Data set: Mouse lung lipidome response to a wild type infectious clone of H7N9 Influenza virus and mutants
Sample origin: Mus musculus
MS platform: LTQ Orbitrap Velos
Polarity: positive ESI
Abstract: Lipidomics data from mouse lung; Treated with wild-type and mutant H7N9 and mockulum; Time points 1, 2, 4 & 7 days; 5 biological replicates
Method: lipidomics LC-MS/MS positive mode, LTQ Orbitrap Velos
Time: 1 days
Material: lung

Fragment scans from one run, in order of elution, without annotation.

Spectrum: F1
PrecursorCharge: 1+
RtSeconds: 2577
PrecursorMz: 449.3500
mz: [85.0835,86.0841,99.0483,101.1209,141.0455,142.0524,143.0775,149.0489,149.8959,151.0273,287.9207,289.1285,290.0923,291.0920,307.0814,308.1724,309.1409,313.2721,404.2116,431.4185,433.1294]
intensity: [0.230,0.105,0.207,0.020,0.622,0.534,0.115,0.027,0.020,0.021,0.016,0.364,1.000,0.965,0.049,0.134,0.221,0.033,0.014,0.062,0.062]

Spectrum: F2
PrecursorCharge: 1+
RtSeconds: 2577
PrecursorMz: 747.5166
mz: [184.0731,185.0767,193.0023,220.8744,308.7820,327.7343,371.2177,447.3350,463.2206,518.1900]
intensity: [1.000,0.119,0.033,0.030,0.032,0.030,0.035,0.036,0.058,0.038]

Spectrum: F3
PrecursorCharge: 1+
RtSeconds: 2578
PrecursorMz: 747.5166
mz: [184.0261,301.1107,337.3271,362.2186,363.2261,364.3227,365.2933,383.2946,384.3752,387.3359,433.3659,434.2997,463.2603,467.2423,575.5529,604.7030,606.8595,621.6311,649.6461,687.5972,729.6381,730.5496]
intensity: [0.512,0.132,0.093,0.188,0.148,0.275,0.166,0.103,0.160,0.064,0.077,0.132,0.078,0.102,1.000,0.125,0.067,0.128,0.278,0.065,0.661,0.184]

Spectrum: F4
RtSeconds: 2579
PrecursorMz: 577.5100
mz: [123.1326,135.0376,137.1337,149.0665,175.2090,176.1191,177.2117,221.2322,239.2240,240.2076,241.1685,245.1897,246.2791,263.2719,264.2604,265.2950,319.3005,320.3083,321.2766,503.4731,559.4816,560.4929]
intensity: [0.136,0.158,0.137,0.154,0.173,0.139,0.132,0.129,0.494,0.544,0.187,0.203,0.199,0.591,0.800,0.421,0.416,1.000,0.664,0.514,0.432,0.175]

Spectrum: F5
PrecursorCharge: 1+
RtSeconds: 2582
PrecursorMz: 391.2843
mz: [71.0883,113.0392,148.9228,166.9613,233.1436,261.0231,277.9808,279.1019,328.1061,331.2791,346.1975,373.3802,374.4008]
intensity: [0.126,0.295,0.964,0.222,0.016,0.232,0.017,1.000,0.013,0.011,0.014,0.046,0.018]

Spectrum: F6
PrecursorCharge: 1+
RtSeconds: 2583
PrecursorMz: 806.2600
mz: [267.0497,280.9974,282.9871,297.0703,355.1247,356.1799,357.0420,371.0907,372.1475,373.0222,429.0974,430.1284,431.1823,445.0872,446.1567,447.1395,503.1588,504.1312,505.1831,521.2376,742.4525,743.1537]
intensity: [0.147,0.387,0.185,0.126,0.328,0.151,0.368,0.586,0.266,0.344,0.300,0.273,0.576,0.233,0.290,0.441,0.410,0.372,1.000,0.251,0.319,0.811]

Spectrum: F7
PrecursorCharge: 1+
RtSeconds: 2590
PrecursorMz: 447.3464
mz: [85.0992,99.0719,141.0612,149.0643,289.1027,289.9256,307.1907]
intensity: [0.135,0.141,0.595,0.040,1.000,0.012,0.158]

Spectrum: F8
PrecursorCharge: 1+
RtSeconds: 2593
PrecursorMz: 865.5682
mz: [355.0515,415.1260,563.1165,564.1614,577.6164,579.3585,580.2106,679.6152,680.6775,735.6351,777.6039,778.6224,780.6084,791.6927,802.1765,805.6926,806.6945,807.7227,827.4578,829.5430,847.5481,848.6569]
intensity: [0.134,0.094,0.098,0.153,0.197,0.119,0.258,0.141,1.000,0.112,0.111,0.234,0.123,0.247,0.241,0.354,0.157,0.221,0.129,0.100,0.420,0.337]

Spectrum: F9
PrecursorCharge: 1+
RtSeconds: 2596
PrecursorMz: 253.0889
mz: [121.1342,123.0863,151.1981,155.1957,165.1352,169.0004,171.1712,174.9754,177.0982,181.1974,183.2281,189.2275,193.1215,194.9942,197.1597,207.2271,208.1839,210.9853,211.8195,217.2218,225.1938,235.1379]
intensity: [0.041,0.051,0.054,0.028,0.029,0.080,0.026,0.029,0.087,0.035,0.053,0.038,0.200,0.719,0.099,0.152,0.021,1.000,0.056,0.228,0.023,0.963]

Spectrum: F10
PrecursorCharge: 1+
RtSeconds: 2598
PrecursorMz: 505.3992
mz: [115.1541,147.1455,161.0763,281.1151,282.0731,283.0206,299.9634,343.1349,368.2578,387.7987,389.3353,393.4734,416.1125,417.0851,442.4224,448.2380,460.3866,461.1135,487.4370,488.2431,489.1705,490.1556]
intensity: [0.054,0.032,0.034,0.311,0.117,0.308,0.030,0.046,0.036,0.030,0.063,0.055,0.058,0.112,0.029,0.029,1.000,0.041,0.161,0.140,0.193,0.034]

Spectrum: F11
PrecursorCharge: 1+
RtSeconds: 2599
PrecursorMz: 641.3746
mz: [153.1320,194.9371,297.1023,297.9201,301.2225,341.2501,355.1856,367.2816,379.3046,456.3784,469.2308,543.5154,575.5370,577.5493,578.5118,581.6205,583.5618,585.2213,596.2618,611.3972,623.3192,624.4461]
intensity: [0.028,1.000,0.024,0.027,0.023,0.065,0.046,0.026,0.040,0.029,0.036,0.053,0.025,0.037,0.092,0.048,0.069,0.028,0.082,0.042,0.137,0.063]

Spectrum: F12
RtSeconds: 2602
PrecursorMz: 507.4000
mz: [141.0750,155.1920,156.1525,283.0190,284.9321,290.3073,304.2001,307.2287,308.2136,419.1986,444.4416,447.3877,448.3749,449.2936,461.3034,462.3727,463.1593,471.5264,488.4511,489.4688,490.4665,491.2872]
intensity: [0.011,0.068,0.034,0.019,0.012,0.013,0.021,0.014,0.028,0.011,0.019,0.027,0.025,0.021,0.117,1.000,0.014,0.011,0.012,0.141,0.046,0.020]

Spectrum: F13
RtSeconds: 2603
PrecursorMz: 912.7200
mz: [287.0688,559.6053,608.2383,649.4325,652.7444,726.5360,727.6647,769.1144,772.7178,792.6382,793.7119,817.5133,825.5288,826.5947,827.6512,828.5696,852.6271,854.8486,876.5571,880.7169,894.5507,895.6285]
intensity: [0.787,0.282,0.244,0.357,0.460,0.230,0.832,0.245,0.417,0.526,0.328,0.226,1.000,0.249,0.274,0.226,0.380,0.558,0.315,0.223,0.343,0.254]

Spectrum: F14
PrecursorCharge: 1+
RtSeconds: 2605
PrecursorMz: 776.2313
mz: [207.0195,223.1280,266.9837,281.0220,297.0063,341.0302,355.0779,371.1028,388.4742,389.2148,429.0971,430.0124,445.1065,503.0843,504.1129,519.1633,591.6954,725.1901,739.4130,741.0924,741.8018,758.6758]
intensity: [0.019,0.037,0.025,0.175,0.098,0.055,0.139,0.240,0.012,0.050,0.228,0.012,0.257,0.469,0.020,0.115,0.021,0.023,0.020,1.000,0.021,0.015]

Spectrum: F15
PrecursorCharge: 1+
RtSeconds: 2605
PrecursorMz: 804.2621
mz: [206.9751,223.0472,265.0821,267.0453,281.0416,281.8854,297.0703,341.0272,355.0833,371.1119,389.0825,429.1316,445.1387,503.1320,504.0831,519.1116,619.6423,725.1454,740.6072,741.2693,745.6716,785.7587]
intensity: [0.046,0.046,0.023,0.074,0.405,0.031,0.194,0.169,0.443,0.645,0.099,0.625,0.478,1.000,0.025,0.307,0.087,0.031,0.201,0.615,0.022,0.037]

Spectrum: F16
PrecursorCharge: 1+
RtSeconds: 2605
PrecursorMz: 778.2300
mz: [184.0356,281.0668,282.1367,283.0078,297.0622,355.0938,357.0845,371.1523,372.1449,373.1947,429.1132,430.1678,431.1391,445.2244,446.2039,447.1611,503.2217,504.2044,505.1421,521.1533,742.2147,743.1842]
intensity: [0.112,0.099,0.061,0.049,0.058,0.090,0.118,0.174,0.084,0.109,0.120,0.070,0.144,0.074,0.115,0.155,0.144,0.102,0.377,0.069,0.100,1.000]

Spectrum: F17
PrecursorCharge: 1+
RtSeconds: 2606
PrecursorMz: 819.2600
mz: [184.1119,195.0522,198.9612,562.5109,575.5601,576.4775,601.5854,602.6185,625.6655,633.6395,634.7185,646.6402,647.5320,665.6893,774.5746,800.6041,801.6067,802.9836]
intensity: [0.016,0.023,0.020,0.011,1.000,0.017,0.345,0.322,0.024,0.042,0.066,0.013,0.465,0.011,0.042,0.018,0.025,0.011]

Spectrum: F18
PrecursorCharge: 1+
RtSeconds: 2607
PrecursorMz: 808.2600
mz: [183.9828,282.1019,282.9932,355.1392,357.1423,371.0338,372.0962,373.1364,374.0930,431.1892,433.0730,447.1465,449.1780,505.1012,506.2207,507.2177,623.5734,667.6554,745.0841,749.5787,789.5760,790.6938]
intensity: [0.135,0.057,0.052,0.045,0.083,0.070,0.069,0.074,0.046,0.070,0.055,0.067,0.056,0.120,0.089,0.166,1.000,0.178,0.317,0.054,0.114,0.126]

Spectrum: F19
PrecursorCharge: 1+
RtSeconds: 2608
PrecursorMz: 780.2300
mz: [183.9821,280.9650,283.0920,357.0220,359.1052,373.1464,430.9944,432.0117,433.1581,447.0449,449.1713,505.0974,506.1237,507.0844,523.1027,563.6093,639.5807,721.5066,743.6946,745.1410,761.7679,762.6517]
intensity: [0.182,0.046,0.103,0.103,0.042,0.130,0.116,0.057,0.043,0.063,0.060,0.117,0.068,0.220,0.052,0.197,0.138,0.184,0.071,1.000,0.053,0.087]

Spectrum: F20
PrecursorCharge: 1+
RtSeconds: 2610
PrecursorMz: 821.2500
mz: [95.0857,102.0547,120.9661,124.0367,184.0732,195.0026,222.0136,223.0166,313.2731,415.2235,433.2281,599.5003,600.5044,621.4841,622.4890,648.4981]
intensity: [0.011,0.021,0.193,0.068,0.094,0.131,1.000,0.052,0.052,0.012,0.016,0.027,0.025,0.096,0.088,0.013]

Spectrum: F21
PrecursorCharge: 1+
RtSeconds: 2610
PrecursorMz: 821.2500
mz: [221.9184,222.8979,339.2455,433.2676,575.4890,576.5312,577.5380,599.6289,600.6263,602.6074,603.6611,604.6245,621.4727,622.5931,626.8437,647.7462,648.5319,649.5977,719.4774,720.5028,761.5698,803.5225]
intensity: [1.000,0.063,0.083,0.090,0.159,0.625,0.442,0.101,0.069,0.050,0.052,0.047,0.412,0.218,0.121,0.066,0.501,0.112,0.464,0.249,0.073,0.077]

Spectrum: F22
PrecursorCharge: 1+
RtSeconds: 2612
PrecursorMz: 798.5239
mz: [184.0732,222.0670,459.2669,460.2853,577.3142,591.7198,599.5485,603.6008,613.5852,626.5648,655.6378,657.6338,697.5862,727.6710,738.5634,739.6328,740.5819,755.6818,762.4785,763.6510,780.5309,781.4736]
intensity: [0.566,0.179,0.156,0.206,0.049,0.052,0.932,0.109,0.705,0.363,0.077,0.140,0.137,0.068,0.097,0.162,0.060,0.048,0.050,0.047,1.000,0.162]

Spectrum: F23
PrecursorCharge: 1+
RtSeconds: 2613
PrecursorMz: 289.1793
mz: [88.0956,107.1261,114.1236,123.0847,135.0168,138.9873,151.1265,159.1824,165.1211,175.0686,215.1220,217.0569,231.2171,244.1485,245.1169,248.1053,253.1800,253.8711,257.1443,265.1989,271.2262,272.1463]
intensity: [0.056,0.076,0.040,0.046,0.044,0.036,0.035,0.041,0.038,0.063,0.047,0.052,0.098,0.167,0.057,0.049,0.070,0.035,0.052,0.051,1.000,0.137]

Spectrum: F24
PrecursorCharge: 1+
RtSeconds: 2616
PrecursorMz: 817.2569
mz: [94.9081,120.0909,184.0732,185.0774,189.0597,195.0029,198.9740,216.9845,220.2488,226.1031,345.8669,681.4485,738.2081,794.0091,805.0817]
intensity: [0.053,0.059,1.000,0.117,0.047,0.073,0.611,0.077,0.055,0.049,0.049,0.067,0.058,0.050,0.058]

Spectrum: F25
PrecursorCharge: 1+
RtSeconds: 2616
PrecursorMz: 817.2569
mz: [183.9606,184.9259,198.9159,240.0859,513.4171,599.5972,600.5912,610.5776,631.6676,632.6823,641.5967,645.4813,646.3948,689.3883,739.4580,743.5963,756.5673,757.5862,771.8225,795.3060,798.6287,799.6844]
intensity: [0.355,0.063,0.233,0.077,0.084,0.613,0.540,0.059,0.674,1.000,0.099,0.247,0.092,0.077,0.069,0.092,0.098,0.196,0.057,0.060,0.186,0.397]

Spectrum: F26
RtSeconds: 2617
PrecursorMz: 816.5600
mz: [184.0502,185.1160,198.8896,477.4120,513.3971,517.2245,599.6149,629.6471,630.6793,631.6976,632.5814,645.5845,675.6426,742.4902,745.4895,756.6710,757.6499,758.7858,771.6864,784.6304,798.6079,799.5997]
intensity: [0.069,0.011,0.059,0.014,0.020,0.011,0.343,0.053,0.060,1.000,0.018,0.030,0.028,0.018,0.011,0.025,0.011,0.014,0.015,0.013,0.046,0.013]

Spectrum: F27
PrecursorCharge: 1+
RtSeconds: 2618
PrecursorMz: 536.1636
mz: [100.1124,147.0655,149.0448,167.0554,221.0844,223.0632,225.0430,239.0948,281.0512,283.0304,285.0068,299.0617,324.9882,326.9657,341.0176,344.9762,355.0710,359.0283,399.0062,415.0364]
intensity: [0.010,0.056,0.690,0.126,0.124,0.099,0.074,0.068,0.809,0.020,0.012,1.000,0.015,0.096,0.103,0.357,0.029,0.122,0.013,0.176]

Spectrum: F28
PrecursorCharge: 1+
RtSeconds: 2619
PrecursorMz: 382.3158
mz: [103.0755,109.1013,303.1296,326.2193,334.1554,337.8888,355.1839,382.3153]
intensity: [1.000,0.037,0.035,0.055,0.035,0.035,0.037,0.118]

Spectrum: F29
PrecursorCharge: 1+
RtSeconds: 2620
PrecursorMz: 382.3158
mz: [103.0285,175.0219,175.8773,203.1490,220.1672,222.2101,269.2220,282.1606,308.0964,319.1699,322.3048,325.3944,326.2054,327.0929,337.2107,338.2408,340.3849,347.2716,364.3419,365.3483,367.2188]
intensity: [1.000,0.557,0.019,0.011,0.017,0.020,0.018,0.015,0.010,0.033,0.036,0.031,0.022,0.013,0.326,0.019,0.011,0.014,0.190,0.064,0.010]

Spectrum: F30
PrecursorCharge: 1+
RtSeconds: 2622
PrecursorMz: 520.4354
mz: [137.0602,155.1589,282.0880,289.1772,303.1883,312.3771,381.2530,390.3189,399.8173,439.3036,445.1594,447.2430,457.3774,460.4482,461.4268,464.2740,475.2186,476.2641,477.7437,502.5916,503.3831,504.2345]
intensity: [0.050,0.261,0.069,0.046,0.089,0.054,0.045,0.069,0.071,0.064,0.054,0.147,0.174,0.064,0.096,0.058,1.000,0.050,0.073,0.326,0.340,0.155]

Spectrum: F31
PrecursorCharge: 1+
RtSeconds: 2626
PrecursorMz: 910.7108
mz: [99.8735,101.0957,184.0750,184.8857,190.2311,283.0188,284.0236,285.7342,423.0612,437.1297,439.2138,459.4382,535.6210,544.3982,558.3439,561.1866,607.7047,628.5358,811.7094,823.5288,899.0497]
intensity: [0.067,0.067,0.107,0.060,0.071,1.000,0.124,0.055,0.061,0.065,0.067,0.065,0.063,0.060,0.077,0.075,0.074,0.101,0.064,0.201,0.076]

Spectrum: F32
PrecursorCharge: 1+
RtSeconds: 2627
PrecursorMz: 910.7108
mz: [282.9918,580.5022,594.6029,595.5154,604.5735,628.6089,649.5933,650.6707,651.8176,725.6151,767.8964,791.5245,792.4979,793.5815,816.6256,823.6505,824.6985,825.4802,834.7203,850.5675,852.4940,892.7388]
intensity: [0.348,0.110,0.092,0.090,0.095,0.176,0.229,1.000,0.115,0.275,0.124,0.438,0.116,0.103,0.106,0.548,0.114,0.095,0.100,0.106,0.262,0.442]

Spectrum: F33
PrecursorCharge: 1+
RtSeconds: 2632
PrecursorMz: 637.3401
mz: [215.1615,229.0639,281.1867,285.1989,297.0898,311.1858,319.0699,337.2256,353.1592,367.2316,375.1136,376.0972,385.2803,386.2542,417.1367,431.1653,432.2401,579.4536,581.2819,592.5544,618.9316,619.6311]
intensity: [0.028,0.056,0.033,0.049,0.180,0.056,0.025,0.049,0.210,0.096,0.355,0.050,0.027,0.022,0.045,1.000,0.143,0.025,0.383,0.022,0.022,0.047]

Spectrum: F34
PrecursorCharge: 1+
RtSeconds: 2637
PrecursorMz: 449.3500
mz: [86.0975,99.0514,100.0538,141.0650,142.0649,143.1039,148.9061,149.9760,150.9569,289.0746,290.1056,291.0847,307.1019,308.1500,309.1441,389.2100,393.1786,404.2575,430.5148,431.3598,432.3639,433.1551]
intensity: [0.107,0.184,0.085,0.724,0.533,0.120,0.038,0.043,0.026,0.419,0.978,1.000,0.048,0.192,0.207,0.018,0.017,0.052,0.021,0.100,0.019,0.021]

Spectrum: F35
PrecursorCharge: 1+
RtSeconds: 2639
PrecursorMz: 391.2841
mz: [113.0863,148.9484,166.9829,233.0360,260.0375,261.0442,279.0850,280.0980,289.1160,328.1653,346.2647,373.2138,374.1958]
intensity: [0.367,0.989,0.221,0.017,0.026,0.217,1.000,0.015,0.011,0.016,0.013,0.070,0.011]

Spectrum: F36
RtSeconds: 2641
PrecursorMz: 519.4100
mz: [169.1528,281.0742,307.2204,379.4615,403.4422,412.9871,415.1426,429.2959,431.1651,443.0991,445.3008,459.4297,460.3317,461.3866,473.4254,474.3334,475.3742,501.3329,502.3688,503.1191,503.8046,511.1299]
intensity: [0.062,0.178,0.078,0.066,0.076,0.075,0.063,0.146,0.060,0.102,0.100,0.244,0.095,0.145,0.076,0.384,0.178,1.000,0.438,0.564,0.095,0.062]

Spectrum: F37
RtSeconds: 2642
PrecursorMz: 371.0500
mz: [111.0291,129.0383,147.0116,195.0209,203.0899,237.0888,241.1952,259.1127,268.9763,286.9890,295.0029,310.9663,312.0647,313.0741,325.2043,326.3081,328.9677,329.9476,352.2111,353.1333,354.1950,355.0537]
intensity: [0.026,0.123,0.125,0.184,0.020,0.021,0.086,0.472,0.033,0.017,0.089,0.083,0.018,0.020,0.040,0.030,1.000,0.041,0.023,0.230,0.019,0.502]

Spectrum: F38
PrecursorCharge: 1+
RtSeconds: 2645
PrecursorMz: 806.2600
mz: [184.0584,281.0778,355.1035,371.1598,372.2119,373.1118,429.0602,431.1198,445.2456,447.1542,503.1970,504.0960,505.1933,621.5424,665.6538,701.5409,719.6030,724.5894,742.6328,743.2703,787.6268,788.6421]
intensity: [0.573,0.338,0.259,0.365,0.260,0.385,0.422,0.449,0.284,0.367,0.556,0.344,0.677,0.979,0.387,0.244,0.583,0.275,0.355,0.780,0.361,1.000]

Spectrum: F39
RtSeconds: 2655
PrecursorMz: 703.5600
mz: [183.9699,184.9489,185.9928,643.6577,644.5035,645.4319,647.5206,685.5709,686.6763]
intensity: [1.000,0.307,0.129,0.011,0.015,0.023,0.010,0.175,0.024]

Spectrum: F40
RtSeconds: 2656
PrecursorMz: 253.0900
mz: [113.1181,135.1599,136.9775,139.1465,141.1135,149.0773,151.1241,153.1103,161.0619,169.0306,175.2045,177.1172,179.0881,193.0704,195.1403,197.0747,207.2003,209.1080,211.0341,217.1937,225.1763,235.1812]
intensity: [0.023,0.039,0.055,0.037,0.031,0.024,0.031,0.028,0.048,0.087,0.049,0.050,0.037,0.153,0.522,0.086,0.058,0.035,0.675,0.161,0.034,1.000]

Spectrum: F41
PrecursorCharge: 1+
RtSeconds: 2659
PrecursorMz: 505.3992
mz: [153.0825,233.0771,270.1820,281.1375,282.0341,283.1606,305.2104,343.0472,371.1318,414.4537,417.1660,424.4885,442.4177,445.3377,447.3635,448.0377,459.4829,460.3364,469.5699,487.3476,488.7917,497.0396]
intensity: [0.083,0.059,0.038,0.054,0.088,0.349,0.050,0.042,0.035,0.041,0.217,0.059,0.086,0.056,0.041,0.045,0.162,1.000,0.082,0.352,0.229,0.043]

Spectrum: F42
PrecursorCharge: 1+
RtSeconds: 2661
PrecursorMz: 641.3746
mz: [194.9980,283.2144,341.3066,374.2104,379.1731,456.4245,483.4656,495.5564,509.4405,517.4719,521.3011,560.5132,578.6580,581.3851,582.3553,595.5992,596.6014,598.1628,609.5817,622.6612,623.5646,624.4995]
intensity: [1.000,0.043,0.052,0.034,0.034,0.084,0.040,0.048,0.036,0.623,0.039,0.112,0.056,0.088,0.035,0.104,0.061,0.057,0.058,0.053,0.206,0.145]

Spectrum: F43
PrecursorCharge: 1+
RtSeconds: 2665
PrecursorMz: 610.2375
mz: [104.1069,105.1103,125.0005,149.0448,167.0551,184.0730,185.0771,221.0838,237.0789,239.0948,266.9975,281.0515,285.0093,299.0614,344.9764,355.0695,400.9842,415.0361,418.9942,489.0496,525.3158,591.4570]
intensity: [0.324,0.072,0.018,0.139,0.026,0.609,0.126,0.270,0.040,0.088,0.045,0.142,0.287,0.202,0.043,1.000,0.128,0.098,0.057,0.019,0.019,0.056]

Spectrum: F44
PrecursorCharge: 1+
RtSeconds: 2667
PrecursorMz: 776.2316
mz: [183.9733,281.0540,297.0116,355.1115,371.0646,390.3402,392.2808,429.0431,445.1749,503.1113,519.1665,591.5916,593.5463,635.5298,652.7401,677.5792,717.4325,740.5673,741.2714,757.9048,758.6066,759.5669]
intensity: [0.374,0.214,0.081,0.161,0.299,0.071,0.042,0.257,0.248,0.459,0.126,0.216,0.044,0.087,0.042,0.043,0.121,0.168,1.000,0.081,0.255,0.045]

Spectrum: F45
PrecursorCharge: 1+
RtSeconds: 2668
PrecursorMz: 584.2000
mz: [237.0210,238.0021,239.0133,311.0502,313.1442,371.1485,372.0857,373.0735,535.1099,536.1104]
intensity: [0.157,0.067,0.112,0.013,0.022,0.018,0.010,0.043,1.000,0.017]

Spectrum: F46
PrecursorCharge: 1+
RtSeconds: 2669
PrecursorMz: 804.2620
mz: [184.0291,281.0180,297.1320,341.0784,355.0859,371.0804,387.3412,418.3667,429.1554,444.4115,445.1349,503.1545,519.0009,605.7197,609.5864,619.6106,663.5544,717.4456,741.1633,745.5911,785.7622,786.6360]
intensity: [0.427,0.511,0.142,0.139,0.389,0.507,0.126,0.221,0.484,0.179,0.497,1.000,0.297,0.140,0.088,0.725,0.203,0.171,0.646,0.187,0.130,0.592]

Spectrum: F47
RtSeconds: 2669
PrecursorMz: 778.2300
mz: [184.0207,281.0121,361.2621,371.1177,372.1786,373.1807,390.2545,418.2364,418.8785,420.2606,431.1157,492.4095,503.1605,505.2011,521.2890,538.2948,583.6365,637.5643,718.6034,743.0197,759.6300,760.5542]
intensity: [0.150,0.025,0.402,0.023,0.022,0.032,0.061,1.000,0.043,0.025,0.033,0.058,0.025,0.062,0.024,0.069,0.063,0.029,0.021,0.183,0.041,0.616]

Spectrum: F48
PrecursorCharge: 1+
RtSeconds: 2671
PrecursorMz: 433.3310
mz: [85.0679,99.1125,127.0471,141.1185,149.0400,167.0761,208.9860,210.9399,239.0332,275.1817,289.0832,293.1280,307.1931,313.2897,318.8950,320.9116,321.9143,322.9171,345.0183,388.3475,415.3432,416.3105]
intensity: [0.330,0.205,0.648,0.688,0.201,0.039,0.033,0.085,0.041,1.000,1.000,0.282,0.225,0.065,0.054,0.581,0.067,0.425,0.054,0.041,0.145,0.072]

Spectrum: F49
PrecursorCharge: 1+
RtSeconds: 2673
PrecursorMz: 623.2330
mz: [217.0681,235.0460,291.0590,292.1966,337.3465,339.2733,355.1667,367.4373,371.1750,372.1326,446.1857,518.2750,547.3251,559.6007,563.4808,565.2983,567.4358,577.4756,578.5989,604.7121,605.5804,606.3385]
intensity: [0.291,0.213,0.209,0.251,0.282,0.160,0.180,0.215,0.676,1.000,0.173,0.185,0.206,0.159,0.416,0.507,0.721,0.368,0.420,0.320,0.672,0.403]

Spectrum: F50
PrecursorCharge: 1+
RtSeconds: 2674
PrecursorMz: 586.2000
mz: [237.0791,238.0798,239.0758,240.0770,241.0720,311.0990,312.0994,313.0956,314.0946,315.0946,425.3098,460.4829]
intensity: [0.656,0.459,1.000,0.256,0.169,0.021,0.018,0.074,0.025,0.027,0.011,0.011]

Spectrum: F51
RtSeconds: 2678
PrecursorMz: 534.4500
mz: [169.2065,237.0591,238.0455,238.9875,255.2481,311.2312,312.1305,340.0799,357.2155,398.0814,404.3885,430.1883,447.2042,458.3935,471.3802,474.4491,475.5606,476.5188,479.3079,489.3745,516.3930,517.2958]
intensity: [0.049,1.000,0.946,0.049,0.028,0.216,0.270,0.029,0.024,0.040,0.053,0.047,0.029,0.048,0.099,0.035,0.025,0.095,0.038,0.198,0.383,0.231]

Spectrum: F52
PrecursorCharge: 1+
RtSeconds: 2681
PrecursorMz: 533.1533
mz: [159.0464,163.0605,170.8726,221.0843,225.0433,237.0789,239.0934,273.2621,282.2244,311.0984,330.6834,363.3707,376.1799,496.8544,521.8792]
intensity: [0.077,0.107,0.058,0.101,0.161,1.000,0.079,0.052,0.060,0.411,0.057,0.062,0.066,0.059,0.069]

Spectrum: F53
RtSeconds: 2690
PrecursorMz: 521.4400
mz: [123.0802,157.1124,179.2103,264.1743,265.3013,281.1414,282.1594,306.3003,319.1605,337.3334,339.1007,343.2350,376.4388,461.4733,463.4785,464.6909,475.4848,476.4051,503.2928,504.3702,505.1362,521.4477]
intensity: [0.077,0.077,0.064,0.136,0.151,0.131,0.065,0.074,0.062,0.084,0.062,0.061,0.065,0.116,0.089,0.120,0.081,0.571,1.000,0.487,0.261,0.323]

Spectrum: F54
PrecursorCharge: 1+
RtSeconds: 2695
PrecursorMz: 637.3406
mz: [281.0573,297.1218,311.0941,315.1212,319.0364,337.1501,353.1788,355.2201,367.1908,368.1392,371.2207,375.0783,376.0862,385.2000,417.1270,431.1475,432.1257,525.2833,581.2480,605.3624,619.5193]
intensity: [0.029,0.010,0.039,0.015,0.026,0.043,0.055,0.010,0.099,0.011,0.011,0.400,0.030,0.044,0.040,1.000,0.085,0.012,0.113,0.015,0.018]

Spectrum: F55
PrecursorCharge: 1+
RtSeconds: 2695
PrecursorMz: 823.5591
mz: [104.1068,120.9662,146.9823,178.9014,184.0733,185.0766,222.0135,223.0170,288.9774,305.9805,341.3054,368.9398,529.9570,538.4437,602.5197,614.2699,624.4960,640.5068,646.4560,666.5115,700.9660,723.6564]
intensity: [0.119,0.142,0.035,0.028,0.823,0.085,0.730,0.070,0.037,1.000,0.051,0.028,0.028,0.033,0.109,0.033,0.078,0.055,0.107,0.030,0.027,0.028]

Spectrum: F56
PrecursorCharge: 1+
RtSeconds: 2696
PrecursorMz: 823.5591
mz: [184.0565,221.9353,223.0210,305.9798,339.3836,341.3086,385.3412,624.6177,628.6636,637.5961,638.6164,705.5861,721.5680,722.5533,760.7019,763.5326,764.6649,765.6653,778.5444,787.5609,788.6613,805.5323]
intensity: [0.158,0.342,0.105,0.739,0.124,0.168,0.271,0.109,0.571,0.125,0.448,0.216,0.099,0.273,0.121,0.115,0.337,0.145,0.279,0.196,0.135,1.000]

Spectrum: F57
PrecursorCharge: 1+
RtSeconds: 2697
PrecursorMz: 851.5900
mz: [102.0550,124.9376,142.9473,184.0735,211.9692,225.9855,243.9955,244.9983,252.0008,284.0268,285.0285,343.0355,373.2110,374.2137,399.2278,400.2257,483.9540,522.2559,523.2573,750.4493,819.4735,820.4811]
intensity: [0.459,0.262,0.067,0.114,0.152,0.127,1.000,0.086,0.048,0.400,0.046,0.036,0.102,0.102,0.076,0.077,0.034,0.132,0.108,0.226,0.677,0.059]

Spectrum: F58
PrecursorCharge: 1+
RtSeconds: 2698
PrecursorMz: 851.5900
mz: [293.2214,311.2399,324.2422,385.2303,465.2776,496.3612,566.2831,589.5358,606.6769,607.5311,666.6202,764.5648,788.6035,792.5555,793.6161,806.4724,833.6223]
intensity: [0.011,0.023,0.310,0.186,0.019,0.055,0.271,0.012,0.015,1.000,0.017,0.012,0.022,0.014,0.016,0.262,0.023]

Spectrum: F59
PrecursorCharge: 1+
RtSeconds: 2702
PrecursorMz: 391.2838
mz: [71.0501,85.0519,113.0588,148.9517,166.9583,233.1473,260.2586,261.0698,279.1055,331.2468,346.1786,363.2816,373.2423]
intensity: [0.111,0.011,0.319,1.000,0.213,0.022,0.048,0.190,0.985,0.010,0.014,0.011,0.095]

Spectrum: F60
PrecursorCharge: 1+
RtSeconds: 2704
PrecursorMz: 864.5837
mz: [207.9957,258.0581,480.3216,563.5265,591.8435,601.5948,607.5214,653.2379,679.5911,723.4550,724.5469,763.5990,766.7155,777.6527,783.7253,800.3462,801.2386,804.6653,806.6326,828.5961,832.5529,846.6370]
intensity: [0.086,0.295,0.120,0.088,0.091,0.150,0.398,0.088,1.000,0.094,0.318,0.193,0.109,0.265,0.109,0.077,0.281,0.096,0.173,0.146,0.638,0.266]

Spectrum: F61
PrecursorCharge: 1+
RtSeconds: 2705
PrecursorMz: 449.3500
mz: [99.0902,100.1023,141.0591,142.0409,143.1324,148.9038,149.9718,150.9388,289.1478,290.1453,291.1188,291.7466,307.1559,308.1153,309.1081,386.2217,391.4135,393.1595,404.2171,431.3090,432.1659,433.1418]
intensity: [0.163,0.100,0.696,0.528,0.149,0.086,0.091,0.076,0.417,0.984,1.000,0.036,0.047,0.214,0.237,0.033,0.026,0.028,0.046,0.176,0.039,0.041]

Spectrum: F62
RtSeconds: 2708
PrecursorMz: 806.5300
mz: [183.9052,370.9666,419.3145,445.1777,447.1324,504.0612,505.1331,515.5426,533.4719,589.4774,607.5137,621.6133,625.5187,665.5809,687.5454,705.4713,719.5309,724.4578,743.1992,747.4969,788.5988,806.5194]
intensity: [0.214,0.046,0.046,0.054,0.048,0.050,0.085,0.081,0.192,0.217,1.000,0.288,0.116,0.108,0.144,0.196,0.107,0.051,0.110,0.052,0.532,0.175]

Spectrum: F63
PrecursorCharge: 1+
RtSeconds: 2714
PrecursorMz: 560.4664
mz: [151.0970,181.0481,400.4549,403.4721,430.4492,437.3777,447.5253,461.3613,474.4601,479.3487,484.3605,486.4257,497.4042,500.3675,502.3978,503.5183,515.3990,524.4224,525.4061,542.4705,543.4211,552.7885]
intensity: [0.056,0.043,0.060,0.058,0.068,0.048,0.065,1.000,0.043,0.147,0.065,0.041,0.293,0.087,0.255,0.050,0.225,0.050,0.062,0.429,0.258,0.055]
